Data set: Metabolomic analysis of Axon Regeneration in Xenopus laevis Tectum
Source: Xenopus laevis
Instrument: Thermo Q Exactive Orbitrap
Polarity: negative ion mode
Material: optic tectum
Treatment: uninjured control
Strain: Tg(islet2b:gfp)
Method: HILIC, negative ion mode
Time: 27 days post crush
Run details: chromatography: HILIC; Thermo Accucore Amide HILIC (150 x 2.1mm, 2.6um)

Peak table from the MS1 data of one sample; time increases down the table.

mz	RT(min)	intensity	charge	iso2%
203.947	4.02	8.3e3	-	-
335.862	4.02	5.3e3	-	-
208.837	4.02	5.3e3	-	-
206.840	4.02	5.3e3	-	-
222.811	4.02	5.1e3	-	-
325.834	4.02	5.0e3	-	-
232.764	4.02	3.7e3	-	-
189.931	4.04	6.0e4	1	9
166.832	4.04	5.9e4	-	-
180.899	4.04	5.6e4	-	-
165.000	4.04	5.6e4	-	-
125.899	4.04	5.4e4	-	-
173.084	4.04	5.3e4	-	-
128.959	4.04	4.8e4	-	-
172.867	4.04	4.2e4	-	-
125.898	4.04	3.5e4	-	-
191.855	4.04	3.4e4	-	-
135.970	4.04	3.2e4	-	-
176.817	4.04	3.0e4	-	-
174.094	4.04	2.9e4	-	-
107.993	4.04	2.7e4	-	-
146.938	4.04	2.6e4	-	-
139.001	4.04	2.6e4	-	-
105.018	4.04	2.6e4	-	-
132.869	4.04	2.5e4	-	-
182.896	4.04	2.2e4	-	-
222.080	4.04	2.0e4	1	-
186.001	4.04	2.0e4	-	-
248.961	4.04	2.0e4	-	-
132.869	4.04	2.0e4	-	-
169.873	4.04	1.9e4	-	-
185.865	4.04	1.9e4	-	-
105.959	4.04	1.8e4	-	-
127.896	4.04	1.8e4	-	-
164.004	4.04	1.5e4	-	-
214.880	4.04	1.5e4	-	-
204.944	4.04	1.4e4	-	-
126.880	4.04	1.4e4	-	-
300.097	4.04	1.4e4	-	-
284.081	4.04	1.4e4	-	-
159.878	4.04	1.3e4	-	-
270.065	4.04	1.3e4	-	-
293.090	4.04	1.2e4	-	-
226.801	4.04	1.1e4	-	-
199.810	4.04	1.1e4	-	-
213.803	4.04	1.1e4	-	-
238.858	4.04	1.1e4	-	-
188.933	4.04	1.0e4	-	-
157.862	4.04	9.2e3	-	-
129.975	4.04	9.0e3	-	-
128.877	4.04	8.7e3	-	-
248.887	4.04	8.4e3	-	-
321.103	4.04	8.4e3	-	-
249.099	4.04	8.3e3	-	-
174.864	4.04	8.1e3	-	-
172.094	4.04	8.0e3	-	-
180.813	4.04	7.6e3	-	-
211.805	4.04	7.5e3	-	-
141.867	4.04	7.5e3	-	-
135.912	4.04	7.0e3	-	-
257.047	4.04	6.8e3	-	-
161.875	4.04	6.7e3	-	-
384.936	4.04	6.6e3	-	-
219.090	4.04	6.5e3	-	-
300.031	4.04	6.5e3	-	-
159.859	4.04	6.2e3	-	-
257.919	4.04	5.9e3	-	-
172.095	4.04	5.9e3	-	-
157.967	4.04	5.5e3	-	-
211.058	4.04	5.5e3	-	-
332.922	4.04	5.1e3	-	-
231.071	4.04	4.8e3	-	-
258.054	4.04	4.7e3	-	-
247.890	4.04	4.6e3	-	-
183.920	4.04	4.4e3	-	-
87.725	4.04	4.1e3	-	-
144.056	4.04	3.6e3	-	-
297.869	4.04	3.1e3	-	-
172.091	4.06	3.6e4	1	-
249.942	4.06	1.4e4	-	-
201.122	4.06	1.3e4	-	-
172.092	4.06	1.1e4	-	-
87.727	4.06	7.1e3	-	-
392.193	4.06	6.6e3	-	-
87.726	4.06	6.1e3	-	-
228.799	4.06	5.2e3	-	-
238.093	4.06	5.1e3	-	-
87.723	4.06	4.2e3	-	-
159.886	4.06	3.8e3	-	-
127.869	4.06	3.2e3	-	-
992.621	4.06	3.1e3	-	-
486.069	4.06	2.7e3	-	-
171.831	4.08	4.0e3	-	-
199.800	4.09	1.5e4	-	-
148.952	4.09	1.5e4	-	-
170.944	4.09	4.9e3	-	-
168.875	4.09	4.3e3	-	-
250.884	4.09	3.3e3	-	-
170.833	4.09	2.6e3	-	-
257.819	4.11	6.3e4	-	-
